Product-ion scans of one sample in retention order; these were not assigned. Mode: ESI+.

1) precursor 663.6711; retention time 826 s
656.2620 (5), 655.2850 (100), 654.4861 (15), 651.6650 (4), 650.3190 (5), 648.1990 (4), 645.1260 (5), 642.9360 (14), 641.3660 (14), 635.2940 (8), 631.7980 (9), 625.2761 (27), 620.7491 (11), 616.2670 (8), 611.8961 (5), 611.1410 (12), 606.1760 (9), 597.5950 (12), 593.2420 (4), 589.3260 (8), 572.3051 (3), 571.6140 (6), 567.6650 (6), 563.0510 (4), 536.2050 (12), 520.1830 (7), 514.2391 (8), 471.1310 (4), 426.4910 (4), 413.4351 (4), 407.2470 (3), 404.1420 (4), 294.1840 (9), 284.2820 (5), 265.1870 (3), 228.2451 (10)

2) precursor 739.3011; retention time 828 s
721.3441 (11), 664.3201 (5), 626.2290 (4), 570.2471 (20), 569.2150 (78), 552.2361 (6), 551.3180 (15), 533.1770 (3), 523.2470 (4), 495.1270 (3), 482.3391 (6), 439.2260 (23), 438.2090 (100), 421.0911 (4), 420.2081 (17), 411.1210 (6), 410.2740 (33), 409.2480 (2), 393.2471 (5), 392.2381 (15), 382.1761 (13), 381.1301 (40), 365.1241 (3), 360.0011 (2), 359.0791 (18), 354.1391 (10), 353.2210 (51), 324.1721 (3), 303.0670 (14), 302.0860 (62), 296.0881 (3), 278.1941 (3), 268.1641 (11), 240.1380 (3), 238.9551 (7), 211.1690 (3)

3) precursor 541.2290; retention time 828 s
525.2421 (4), 524.1910 (28), 523.2441 (100), 522.2520 (12), 514.3411 (8), 513.2501 (35), 512.2161 (11), 509.7151 (3), 506.2821 (4), 505.2780 (3), 498.1230 (2), 496.1880 (5), 495.3120 (11), 485.1671 (3), 443.1390 (4), 442.1811 (2), 439.0420 (2), 438.2070 (2), 429.0951 (3), 426.1981 (7), 408.2851 (3), 399.1200 (3), 398.0531 (2), 397.2581 (12), 293.0990 (2)

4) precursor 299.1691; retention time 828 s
283.0320 (10), 282.1441 (30), 281.1220 (43), 280.0471 (30), 271.1581 (43), 270.1431 (62), 258.2211 (28), 257.1930 (10), 254.1650 (24), 253.1020 (97), 252.0800 (22), 243.1211 (12), 242.2781 (14), 240.2081 (15), 236.0620 (18), 231.9621 (22), 230.9710 (10), 229.9771 (43), 227.0500 (9), 225.0871 (15), 224.2031 (18), 215.1191 (17), 214.0700 (13), 213.1231 (51), 202.9271 (16), 200.1601 (55), 199.0710 (17), 188.1041 (17), 186.1741 (16), 183.9611 (10), 179.9660 (17), 168.1151 (11), 157.9600 (9), 153.0600 (18), 140.1711 (100), 138.1160 (17)

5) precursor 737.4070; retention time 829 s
721.2560 (7), 720.2560 (20), 719.1761 (13), 713.6880 (4), 693.4161 (5), 664.3431 (7), 663.2521 (32), 653.1960 (10), 652.3260 (18), 635.3311 (8), 624.2980 (6), 606.2761 (6), 564.1260 (10), 554.1770 (5), 551.1850 (16), 550.2751 (100), 549.3301 (6), 524.2911 (5), 523.1320 (4), 522.1650 (18), 508.3221 (4), 483.1470 (9), 482.1681 (17), 481.1730 (4), 480.2080 (3), 468.1131 (21), 467.2431 (89), 464.0721 (7), 454.2801 (5), 438.1890 (11), 437.1441 (29), 436.1740 (11), 426.1091 (5), 386.2170 (5), 385.2941 (6), 380.2410 (9)

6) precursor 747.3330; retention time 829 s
738.7370 (6), 738.0090 (9), 730.1871 (26), 729.2290 (55), 728.2991 (19), 720.2701 (16), 719.3320 (100), 718.3531 (6), 714.2880 (6), 712.2770 (6), 710.2990 (15), 703.1690 (9), 702.3041 (10), 701.2740 (10), 691.4451 (13), 686.1951 (8), 681.2161 (6), 678.1561 (17), 650.3940 (17), 649.3931 (12), 648.2040 (12), 635.2471 (27), 634.1921 (44), 633.2120 (8), 632.2540 (25), 631.3260 (6), 616.1920 (7), 606.2260 (9), 578.0110 (7), 551.2900 (6), 534.1360 (8), 533.1310 (8), 531.2860 (9), 519.3270 (6), 464.0941 (7), 459.1741 (9)

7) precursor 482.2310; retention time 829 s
465.1520 (15), 464.1991 (32), 455.2861 (28), 454.2470 (100), 437.2061 (17), 436.2751 (40), 434.6750 (2), 411.1680 (2), 410.3860 (3), 409.1310 (3), 397.4090 (3), 386.1371 (2), 385.0831 (7), 383.1360 (6), 370.2021 (8), 369.2061 (30), 368.2501 (6), 367.1291 (22), 340.0630 (3), 339.1380 (9), 323.1031 (7), 312.3560 (2), 268.2080 (4), 257.0820 (3), 254.1050 (12), 230.0720 (5), 197.1641 (6), 169.1160 (6)

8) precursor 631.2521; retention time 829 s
614.2841 (54), 613.1741 (100), 612.2421 (75), 608.7590 (18), 604.4980 (19), 603.3840 (69), 602.2980 (40), 595.0931 (10), 590.1700 (17), 588.3531 (15), 587.2250 (13), 586.1511 (19), 585.2720 (31), 584.2971 (44), 582.2831 (15), 577.1600 (10), 570.1160 (12), 566.2960 (12), 560.1310 (12), 559.1540 (16), 528.7131 (10), 518.5110 (14), 517.2271 (37), 516.0700 (10), 513.2850 (11), 502.3130 (13), 501.1591 (25), 490.1360 (14), 489.4380 (10), 487.0661 (14), 484.1350 (19), 483.0661 (10), 414.1171 (17), 407.1100 (12), 375.1301 (11), 331.0731 (10)

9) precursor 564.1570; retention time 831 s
547.1641 (13), 546.1660 (47), 545.2670 (5), 537.1990 (12), 536.2010 (94), 535.3461 (6), 520.0771 (2), 519.1810 (32), 518.1470 (100), 418.0701 (4), 417.1391 (24), 400.0851 (8), 399.0370 (49), 371.1031 (4), 362.1151 (4), 321.0321 (2), 320.1241 (33), 303.0410 (7), 302.1490 (59), 301.3091 (4), 285.0361 (5), 284.0721 (17), 275.0130 (3), 274.1060 (17), 256.0881 (4), 246.0281 (3), 245.0561 (22), 235.1060 (8), 217.0300 (2), 203.1461 (2)

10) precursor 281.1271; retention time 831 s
263.0640 (18), 245.1001 (2), 235.9930 (16), 235.1351 (100), 166.0651 (20), 120.1441 (7)

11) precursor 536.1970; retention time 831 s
520.1050 (26), 519.1401 (100), 518.1860 (56), 491.2131 (4), 490.1820 (5), 448.1790 (4), 447.0930 (3), 422.2171 (4), 418.1430 (17), 417.1271 (66), 416.4871 (3), 404.2780 (2), 389.2021 (7), 372.0081 (4), 371.1331 (17), 302.0890 (3), 292.0760 (6), 245.0460 (3), 236.0531 (2), 235.1251 (11)

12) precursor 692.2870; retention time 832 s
678.8980 (6), 676.2631 (6), 675.1950 (45), 674.2460 (100), 673.2731 (19), 671.1070 (9), 665.3051 (33), 664.1581 (15), 663.3830 (9), 657.1810 (5), 656.2010 (5), 648.2081 (13), 647.4131 (12), 646.1241 (4), 645.1240 (7), 630.4490 (7), 627.2250 (4), 626.1880 (6), 622.1560 (8), 618.1951 (4), 617.2791 (9), 615.1710 (6), 594.2451 (5), 593.2320 (8), 590.1691 (7), 579.2261 (10), 578.1021 (5), 562.2450 (4), 525.2551 (5), 505.1330 (10), 452.1870 (5), 424.1850 (4), 383.1580 (5), 378.0970 (4), 344.1500 (4), 340.9691 (5)

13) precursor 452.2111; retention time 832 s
435.0780 (8), 434.2081 (10), 425.2341 (55), 424.2561 (100), 396.1910 (35), 395.1620 (71), 368.1691 (5), 367.0941 (15), 340.0750 (2), 284.1720 (2), 267.1440 (4), 199.1361 (2)

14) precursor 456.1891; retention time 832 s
439.1801 (4), 438.1471 (26), 420.2121 (5), 399.0410 (11), 342.1561 (13), 341.1121 (75), 287.0740 (15), 286.0891 (100), 284.2090 (10), 266.0561 (7), 256.0390 (3), 173.0840 (2), 171.0461 (12), 143.0661 (6)

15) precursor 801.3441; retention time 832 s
784.2650 (4), 783.3771 (18), 774.4010 (17), 773.4451 (54), 755.3220 (4), 688.2281 (7), 687.3910 (2), 685.1290 (2), 592.1890 (10), 591.2250 (39), 535.1490 (3), 534.3060 (11), 533.4660 (2), 524.2291 (3), 422.2601 (7), 421.2161 (26), 394.2190 (5), 393.3361 (28), 382.0831 (15), 381.1671 (100), 354.2111 (9), 353.1981 (62), 268.0630 (5), 252.1751 (3)

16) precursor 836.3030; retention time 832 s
740.4011 (3), 739.2621 (6), 723.2781 (8), 722.2761 (14), 721.3260 (11), 703.3250 (5), 667.9821 (3), 667.2900 (13), 666.3290 (42), 648.3361 (6), 608.1910 (3), 579.3220 (3), 551.1501 (15), 533.1720 (6), 523.3220 (3), 457.0271 (11), 456.1841 (51), 439.3381 (5), 438.1810 (9), 410.1320 (4), 400.2431 (25), 399.1931 (100), 381.0920 (3), 354.0650 (2), 302.1130 (4), 286.1230 (7), 284.0710 (5), 266.2390 (2)

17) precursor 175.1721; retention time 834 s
147.1211 (35), 134.1421 (3), 133.1651 (100), 120.1050 (2), 119.0911 (83), 107.0981 (12), 105.0901 (35), 95.1221 (22), 93.0801 (6), 91.0701 (3), 83.0801 (2), 81.0801 (34), 69.0211 (2)

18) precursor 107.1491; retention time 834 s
91.0411 (23), 80.0821 (3), 79.1071 (100)

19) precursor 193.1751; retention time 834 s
175.1111 (100), 135.1041 (5), 133.1311 (14), 119.1341 (9), 107.1251 (26), 105.0631 (40), 95.1320 (2), 87.0641 (7)

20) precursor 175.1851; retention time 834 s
148.1070 (3), 147.0991 (33), 134.1041 (8), 133.1611 (100), 121.0901 (2), 120.0951 (8), 119.1221 (89), 107.1250 (8), 105.0801 (57), 93.0751 (6), 81.0481 (27)

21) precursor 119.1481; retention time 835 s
93.0321 (3), 91.0701 (100), 79.0421 (4)

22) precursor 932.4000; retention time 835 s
915.3801 (5), 914.3561 (13), 896.4041 (3), 820.7231 (2), 819.4490 (9), 818.3970 (4), 763.3201 (29), 762.3231 (45), 744.3210 (7), 722.2731 (9), 721.3411 (32), 704.2790 (2), 703.3101 (10), 693.3080 (2), 686.4180 (2), 685.2191 (2), 664.1301 (4), 608.2630 (3), 553.1990 (19), 552.2730 (57), 551.2590 (10), 534.1700 (2), 523.1330 (3), 496.2031 (20), 495.1990 (100), 477.1951 (2), 438.2081 (4), 383.1430 (4), 382.2730 (11), 269.2211 (3)

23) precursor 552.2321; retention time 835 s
535.9341 (3), 535.1940 (10), 534.2051 (44), 523.1761 (8), 516.2060 (8), 496.1091 (9), 495.1901 (31), 494.1780 (5), 439.2721 (4), 438.1691 (20), 383.1161 (29), 382.2090 (100), 381.1620 (16), 353.2081 (3), 341.0611 (12), 284.0990 (4), 269.0840 (12), 268.1741 (2), 266.9990 (2), 266.0720 (8), 248.0641 (9), 238.0861 (3), 213.0781 (7), 212.1391 (76), 183.1160 (2), 171.0630 (3)

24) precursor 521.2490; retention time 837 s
505.1651 (3), 504.1721 (19), 503.2191 (30), 502.4301 (6), 494.2061 (26), 493.2540 (100), 492.2740 (5), 477.2050 (2), 476.1741 (12), 475.2701 (4), 452.2610 (4), 448.2771 (2), 447.1360 (7), 436.3231 (2), 435.1011 (3), 434.2001 (8), 432.2081 (3), 424.1611 (3), 423.1301 (4), 422.1790 (19), 420.2321 (3), 419.1981 (14), 408.1230 (13), 407.1991 (2), 406.2470 (3), 380.1560 (4), 379.2041 (17), 377.2321 (3), 348.1911 (3), 325.1000 (6), 320.0921 (4), 297.1790 (2), 251.1361 (5), 226.1060 (4), 169.1041 (3)

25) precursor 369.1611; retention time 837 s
341.1571 (11), 340.1781 (13), 324.2170 (3), 323.1180 (3), 313.1320 (2), 298.0970 (5), 297.1640 (15), 294.0521 (3), 273.0491 (5), 272.1190 (23), 270.1241 (6), 255.0661 (8), 254.0671 (49), 198.0571 (10), 197.1731 (100), 170.0731 (13), 169.1561 (100)

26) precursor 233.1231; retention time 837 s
216.1170 (10), 215.1561 (39), 213.9860 (3), 206.9960 (2), 205.9701 (29), 205.1471 (100), 204.0971 (20), 202.8650 (4), 201.0180 (2), 200.0470 (7), 198.0020 (4), 193.9940 (2), 192.8830 (3), 191.1660 (11), 190.1741 (12), 189.0310 (3), 187.0110 (3), 178.1240 (4), 176.9440 (3), 176.1971 (6), 173.0260 (3), 170.1350 (3), 164.1980 (4), 160.0161 (3), 158.9880 (3), 137.0820 (8), 135.9300 (2), 134.9760 (5), 132.9170 (7), 113.9440 (5), 109.0490 (3), 107.1060 (4), 85.0331 (5)

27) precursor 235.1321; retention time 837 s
232.1740 (3), 219.9680 (3), 217.1860 (13), 214.8180 (2), 207.1171 (100), 206.0911 (42), 192.0451 (9), 190.0990 (9), 187.1770 (2), 179.0260 (12), 173.9430 (6), 172.0370 (2), 163.8380 (4), 150.9930 (13)

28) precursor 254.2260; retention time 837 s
238.1590 (3), 237.1261 (5), 227.1160 (2), 226.2610 (5), 210.2081 (16), 209.1771 (100), 186.0851 (7), 185.1261 (57), 183.1180 (11), 155.0650 (54), 141.1200 (5), 139.9121 (6), 86.0581 (14)

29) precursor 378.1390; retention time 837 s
361.9761 (3), 361.0590 (26), 360.1151 (100), 359.2451 (14), 356.3910 (4), 351.1341 (21), 350.0500 (28), 349.1111 (16), 347.9770 (5), 346.9590 (3), 336.1301 (3), 335.0551 (5), 334.1171 (10), 333.1041 (20), 332.1150 (8), 331.1471 (7), 310.1550 (3), 307.9940 (6), 307.1301 (50), 305.1920 (6), 303.1251 (4), 289.1280 (3), 288.2111 (3), 279.0101 (6), 266.3170 (3), 265.1020 (5), 264.1770 (3), 263.1950 (3), 260.1761 (3), 247.1180 (3), 246.0740 (11), 245.0821 (8), 244.0561 (26), 243.0321 (3), 174.0871 (4), 173.0860 (8)

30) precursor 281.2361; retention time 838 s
265.0450 (5), 263.1431 (7), 254.1221 (3), 253.1101 (13), 251.9231 (15), 251.1091 (100), 238.0860 (10), 237.0901 (11), 236.0370 (5), 235.0501 (12), 234.1501 (5), 233.0671 (7), 226.1371 (7), 225.0571 (51), 223.0671 (3), 222.1590 (6), 221.0901 (5), 216.9700 (2), 213.1231 (9), 209.0481 (7), 208.0120 (5), 207.0581 (15), 206.1051 (3), 200.0480 (3), 196.1921 (4), 195.1061 (26), 193.1320 (2), 188.1100 (10), 185.1981 (6), 184.1751 (35), 162.0841 (4), 158.0811 (3), 150.1461 (26), 138.0090 (9), 105.0691 (3), 94.0511 (8)

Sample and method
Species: Trichophyton erinacei
Mass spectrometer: Orbitrap Fusion
Study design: Culture broth extracts of the dermatophyte Trichophyton erinacei type strain were profiled by LC-MS and molecular networking to detect beta-lactam antibiotics. A pure penicillin G standard was run for comparison.
Extract: HP-20 resin, acetone eluate
Material: culture broth extract
Strain: IMI 101051
Medium: Sabouraud dextrose broth
Title: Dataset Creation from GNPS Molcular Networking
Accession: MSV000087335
